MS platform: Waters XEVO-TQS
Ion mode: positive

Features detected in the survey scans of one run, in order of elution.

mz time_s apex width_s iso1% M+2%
186.330 81 1.1e7 36 - -
140.567 81 9.5e6 18 - -
112.894 83 5.1e7 20 - -
112.831 83 4.5e7 20 - -
112.768 83 4.5e7 20 - -
113.272 83 4.4e7 20 - -
113.335 83 3.6e7 20 - -
112.516 83 2.2e7 20 - -
113.398 83 2.1e7 20 - -
186.078 83 1.4e7 36 - -
186.015 83 1.3e7 36 - -
185.826 83 1.3e7 32 - -
185.952 83 1.2e7 34 - -
185.889 83 1.2e7 36 - -
245.076 83 1.2e7 24 - -
244.761 83 1.2e7 22 - -
244.824 83 1.1e7 28 - -
185.637 83 1.0e7 34 - -
185.700 83 9.9e6 32 - -
244.572 83 9.4e6 18 - -
258.943 83 9.4e6 28 - -
259.069 83 9.3e6 28 - -
125.943 83 9.2e6 16 - -
112.453 83 9.2e6 12 - -
186.393 83 9.1e6 30 - -
258.817 83 8.9e6 26 - -
243.879 83 6.3e6 14 - -
112.957 85 5.3e7 20 - -
113.083 85 5.2e7 20 - -
113.020 85 5.0e7 20 - -
112.642 85 3.6e7 20 - -
175.489 85 2.6e7 14 - -
244.887 85 1.3e7 24 - -
244.950 85 1.3e7 22 - -
243.059 85 1.2e7 16 - -
245.202 85 1.2e7 24 - -
245.013 85 1.2e7 24 - -
245.328 85 1.1e7 24 - -
126.132 85 1.1e7 14 - -
187.213 85 1.1e7 18 - -
229.255 85 1.1e7 28 - -
126.195 85 1.0e7 10 - -
244.698 85 1.0e7 26 - -
185.133 85 1.0e7 38 - -
125.880 85 1.0e7 14 - -
184.944 85 1.0e7 34 - -
126.006 85 9.9e6 10 - -
245.391 85 9.8e6 44 - -
244.635 85 9.8e6 30 - -
185.070 85 9.7e6 40 - -
185.007 85 9.4e6 36 - -
227.302 85 9.3e6 20 - -
126.258 85 9.3e6 10 - -
125.691 85 9.3e6 10 - -
185.259 85 9.2e6 44 - -
226.797 85 9.2e6 28 - -
229.382 85 9.0e6 30 - -
259.132 85 8.9e6 32 - -
227.049 85 8.7e6 18 - -
186.709 85 8.3e6 18 - -
184.818 85 7.8e6 38 - -
226.734 85 7.7e6 12 - -
184.692 85 7.6e6 38 - -
186.583 85 7.5e6 10 - -
176.434 87 4.4e7 14 19 -
173.030 87 2.1e7 14 - -
173.282 87 1.8e7 14 - -
243.122 87 1.5e7 12 - -
242.996 87 1.4e7 14 - -
193.138 87 1.4e7 14 - -
193.201 87 1.4e7 12 - -
172.526 87 1.4e7 12 - -
245.139 87 1.4e7 22 - -
193.012 87 1.3e7 12 - -
242.807 87 1.3e7 14 - -
242.933 87 1.3e7 16 - -
187.276 87 1.3e7 16 - -
192.886 87 1.3e7 12 - -
187.087 87 1.3e7 18 - -
242.870 87 1.3e7 14 - -
192.949 87 1.3e7 12 - -
243.311 87 1.3e7 16 - -
243.185 87 1.3e7 14 - -
187.150 87 1.2e7 16 - -
243.248 87 1.2e7 20 - -
242.744 87 1.2e7 14 - -
199.126 87 1.2e7 10 - -
243.374 87 1.1e7 14 - -
187.024 87 1.1e7 18 - -
242.681 87 1.1e7 18 - -
245.265 87 1.1e7 24 - -
186.961 87 1.1e7 14 - -
199.189 87 1.1e7 12 - -
227.238 87 1.1e7 14 - -
199.315 87 1.1e7 10 - -
198.874 87 1.0e7 14 - -
125.754 87 1.0e7 10 - -
186.898 87 9.8e6 16 - -
199.063 87 9.8e6 12 - -
186.772 87 9.8e6 12 - -
227.112 87 9.8e6 22 - -
196.983 87 9.7e6 14 - -
199.252 87 9.6e6 10 - -
226.860 87 9.4e6 16 - -
199.000 87 9.4e6 14 - -
187.339 87 9.3e6 14 - -
186.835 87 9.2e6 18 - -
177.065 87 9.2e6 10 - -
125.817 87 9.0e6 10 - -
199.378 87 8.9e6 8 - -
226.986 87 8.9e6 20 - -
226.923 87 8.9e6 18 - -
198.937 87 8.8e6 8 - -
177.128 87 8.8e6 14 - -
227.175 87 8.7e6 12 - -
198.811 87 8.6e6 10 - -
226.671 87 8.4e6 10 - -
176.875 87 7.6e6 10 - -
227.365 87 7.5e6 24 - -
244.005 87 7.2e6 36 - -
188.978 89 3.8e7 10 - -
115.227 89 3.6e7 16 - -
115.037 89 3.5e7 16 - -
114.974 89 3.5e7 14 - -
115.100 89 3.4e7 16 - -
189.041 89 3.4e7 12 - -
189.167 89 3.4e7 12 - -
188.852 89 3.3e7 10 - -
188.915 89 3.3e7 12 37 -
114.911 89 3.3e7 16 - -
115.164 89 3.2e7 18 - -
189.104 89 3.2e7 12 - -
188.726 89 3.2e7 12 - -
114.785 89 3.0e7 16 - -
189.230 89 3.0e7 12 - -
188.789 89 3.0e7 12 - -
189.293 89 2.8e7 10 - -
115.290 89 2.8e7 16 - -
188.663 89 2.6e7 12 - -
84.842 89 2.5e7 14 - -
188.600 89 2.5e7 12 - -
114.659 89 2.4e7 20 - -
85.157 89 2.4e7 18 - -
84.905 89 2.3e7 14 - -
115.353 89 2.3e7 16 - -
84.968 89 2.3e7 14 - -
172.841 89 2.1e7 12 - -
84.779 89 2.1e7 14 - -
84.716 89 2.1e7 18 - -
172.967 89 2.0e7 16 - -
85.283 89 2.0e7 16 - -
189.356 89 2.0e7 12 - -
173.093 89 2.0e7 14 - -
188.537 89 2.0e7 12 - -
172.904 89 2.0e7 14 - -
114.596 89 2.0e7 20 - -
173.156 89 1.9e7 14 - -
173.219 89 1.9e7 14 - -
172.715 89 1.8e7 12 - -
172.778 89 1.8e7 12 - -
172.652 89 1.6e7 12 - -
84.590 89 1.6e7 16 - -
114.155 89 1.6e7 24 - -
172.589 89 1.5e7 14 - -
173.345 89 1.5e7 12 - -
85.346 89 1.4e7 18 - -
193.264 89 1.4e7 14 - -
113.966 89 1.3e7 24 - -
114.281 89 1.3e7 24 - -
188.474 89 1.3e7 12 - -
193.327 89 1.2e7 14 - -
192.697 89 1.2e7 8 - -
192.823 89 1.1e7 8 - -
114.344 89 1.1e7 32 - -
113.714 89 1.1e7 28 - -
192.760 89 1.0e7 10 - -
114.470 89 9.9e6 12 - -
113.651 89 9.2e6 26 - -
114.407 89 8.3e6 26 - -
150.464 91 5.8e7 18 29 -
132.436 91 5.2e7 14 - -
132.499 91 3.6e7 14 - -
133.066 91 3.5e7 18 - -
133.003 91 3.4e7 14 - -
114.848 91 3.4e7 16 - -
133.192 91 3.3e7 14 - -
132.814 91 3.2e7 14 - -
132.877 91 3.2e7 16 - -
132.940 91 3.1e7 16 - -
133.129 91 3.1e7 18 - -
114.722 91 3.1e7 16 - -
133.255 91 3.0e7 16 - -
169.122 91 2.7e7 14 - -
132.688 91 2.6e7 16 - -
169.311 91 2.5e7 14 - -
132.562 91 2.5e7 16 - -
169.248 91 2.5e7 14 - -
132.625 91 2.4e7 18 - -
169.185 91 2.3e7 20 - -
85.031 91 2.2e7 18 - -
85.220 91 2.2e7 16 - -
133.381 91 2.1e7 16 - -
85.094 91 2.1e7 18 - -
169.374 91 2.0e7 16 - -
84.653 91 1.8e7 16 - -
151.157 91 1.7e7 18 - -
114.533 91 1.7e7 16 - -
173.787 91 1.6e7 18 - -
151.031 91 1.6e7 20 25 -
137.037 91 1.6e7 14 - -
114.092 91 1.5e7 22 - -
137.226 91 1.5e7 16 - -
113.903 91 1.4e7 22 - -
113.840 91 1.4e7 22 - -
115.416 91 1.4e7 18 - -
136.974 91 1.4e7 14 - -
114.218 91 1.4e7 24 - -
155.065 91 1.4e7 12 - -
137.163 91 1.4e7 14 - -
155.255 91 1.4e7 14 - -
84.527 91 1.4e7 12 - -
136.911 91 1.4e7 18 - -
113.777 91 1.4e7 20 - -
151.346 91 1.4e7 16 - -
155.192 91 1.4e7 16 - -
154.876 91 1.3e7 16 - -
136.722 91 1.3e7 12 - -
154.624 91 1.3e7 12 - -
154.687 91 1.3e7 12 - -
169.437 91 1.3e7 12 - -
136.848 91 1.3e7 18 - -
114.029 91 1.3e7 26 - -
155.002 91 1.3e7 14 - -
154.813 91 1.3e7 14 - -
155.129 91 1.2e7 16 - -
155.318 91 1.2e7 14 - -
133.444 91 1.2e7 14 - -
155.381 91 1.1e7 12 - -
137.352 91 1.0e7 14 - -
174.417 91 1.0e7 22 - -
154.750 91 1.0e7 16 - -
173.535 91 9.9e6 16 - -
154.561 91 9.1e6 14 - -
85.409 91 8.9e6 8 - -
113.588 91 8.5e6 14 - -
155.759 91 6.9e6 18 - -
149.518 93 6.0e7 22 - -
167.483 93 3.2e7 12 - -
131.490 93 2.0e7 14 - -
151.094 93 1.9e7 14 - -
151.220 93 1.8e7 14 - -
137.100 93 1.5e7 16 - -
137.289 93 1.4e7 16 - -
136.785 93 1.3e7 14 - -
154.939 93 1.2e7 14 - -
136.659 93 1.2e7 14 - -
151.409 93 1.1e7 16 - -
136.596 93 9.5e6 16 - -
155.948 93 8.9e6 16 - -
318.064 93 7.6e6 16 - -
318.316 93 7.4e6 18 - -
318.001 93 7.4e6 14 - -
317.875 93 7.1e6 12 - -
136.533 93 6.8e6 14 - -
137.415 93 6.8e6 14 - -
318.127 93 6.8e6 20 - -
317.812 93 6.7e6 18 - -
318.379 93 6.2e6 16 - -
103.060 99 2.1e6 18 - -
300.038 101 3.3e6 16 - -
299.975 101 3.0e6 14 - -
299.912 101 2.6e6 16 - -
333.820 101 1.7e6 16 - -
300.353 103 3.1e6 16 - -
300.101 103 2.7e6 16 - -
300.164 103 2.6e6 18 - -
300.227 103 2.5e6 14 - -
299.786 103 2.4e6 14 - -
299.849 103 2.2e6 14 - -
299.660 103 2.1e6 16 - -
264.742 103 2.1e6 8 - -
265.057 103 1.9e6 14 - -
299.723 105 2.6e6 16 - -
264.805 105 2.3e6 12 - -
265.183 105 2.1e6 14 - -
110.940 107 1.4e6 12 - -
265.246 109 1.8e6 14 - -
156.515 111 1.9e6 18 - -
156.704 113 2.6e6 8 - -
156.957 113 2.1e6 10 - -
221.818 123 4.4e6 8 - -
140.946 123 4.2e6 10 - -
170.257 125 4.5e6 10 - -
85.409 127 6.5e6 42 - -
96.189 127 5.9e6 14 - -
199.000 129 1.0e7 26 - -
96.252 129 5.5e6 18 - -
96.126 129 5.4e6 16 - -
184.944 131 5.5e7 16 - -
184.818 131 5.3e7 14 - -
184.755 131 4.8e7 16 - -
184.566 131 3.2e7 14 - -
113.903 131 2.0e7 28 - -
85.157 131 1.5e7 158 - -
84.716 131 1.4e7 158 - -
186.204 131 1.0e7 20 - -
186.141 131 9.7e6 28 - -
186.267 131 9.6e6 24 - -
167.105 131 8.8e6 10 - -
184.502 131 8.8e6 8 - -
186.330 131 8.7e6 14 - -
186.393 131 7.6e6 14 - -
166.979 131 6.9e6 14 - -
259.447 131 6.3e6 14 - -
188.474 131 5.0e6 42 - -
185.133 133 6.1e7 16 13 -
185.070 133 6.0e7 16 21 -
185.196 133 5.8e7 16 15 -
185.322 133 5.8e7 14 14 -
185.007 133 5.7e7 14 32 -
185.259 133 5.5e7 16 13 -
184.881 133 5.5e7 14 - -
184.692 133 4.8e7 16 - -
185.385 133 4.7e7 16 22 -
184.629 133 3.9e7 16 - -
185.448 133 3.4e7 16 23 -
132.688 133 3.0e7 110 - -
115.290 133 3.0e7 94 - -
170.509 133 2.9e7 16 - -
115.353 133 2.6e7 36 - -
153.237 133 2.3e7 18 - -
96.819 133 2.2e7 28 - -
133.381 133 2.0e7 110 - -
153.364 133 1.8e7 16 - -
115.416 133 1.5e7 68 - -
122.791 133 1.4e7 16 - -
259.132 133 1.2e7 70 - -
114.407 133 1.2e7 32 - -
153.427 133 1.1e7 14 - -
96.504 133 1.1e7 24 - -
114.470 133 1.0e7 28 - -
186.078 133 9.3e6 20 - -
171.644 133 9.2e6 14 - -
172.337 133 9.0e6 14 - -
167.231 133 9.0e6 12 - -
194.903 133 8.8e6 18 - -
195.092 133 8.7e6 20 - -
186.015 133 8.4e6 24 - -
135.083 133 8.3e6 14 - -
113.525 133 8.0e6 30 - -
195.407 133 7.4e6 14 - -
134.768 133 7.2e6 10 - -
167.294 133 7.2e6 14 - -
166.916 133 7.2e6 14 - -
166.727 133 7.0e6 10 - -
167.042 133 6.7e6 16 - -
107.158 133 6.6e6 14 - -
96.063 133 6.4e6 18 - -
106.969 133 6.0e6 14 - -
178.136 135 6.1e7 20 - -
178.073 135 5.9e7 20 17 -
177.884 135 5.9e7 20 - -
178.262 135 5.8e7 18 - -
170.572 135 5.8e7 18 - -
178.199 135 5.7e7 20 - -
178.325 135 5.7e7 18 - -
177.758 135 5.6e7 18 - -
177.821 135 5.4e7 18 - -
177.695 135 4.8e7 18 - -
171.454 135 4.4e7 18 20 -
177.632 135 4.4e7 20 - -
178.388 135 4.1e7 18 - -
177.569 135 3.8e7 18 - -
115.100 135 3.6e7 102 - -
114.848 135 3.6e7 48 - -
132.814 135 3.5e7 106 - -
132.877 135 3.4e7 110 - -
115.227 135 3.4e7 100 - -
133.066 135 3.3e7 112 - -
133.192 135 3.3e7 112 - -
133.003 135 3.2e7 118 - -
133.129 135 3.2e7 110 - -
132.751 135 3.1e7 116 - -
133.255 135 3.0e7 118 - -
178.451 135 2.7e7 20 23 -
133.318 135 2.7e7 112 - -
132.625 135 2.7e7 112 - -
152.985 135 2.7e7 16 25 -
159.919 135 2.6e7 20 - -
159.730 135 2.6e7 18 - -
97.009 135 2.5e7 26 - -
160.108 135 2.5e7 18 - -
97.072 135 2.5e7 32 - -
96.946 135 2.5e7 28 - -
160.045 135 2.5e7 18 - -
97.198 135 2.5e7 28 - -
97.135 135 2.5e7 28 - -
160.171 135 2.4e7 20 - -
159.982 135 2.4e7 18 35 -
153.048 135 2.4e7 18 - -
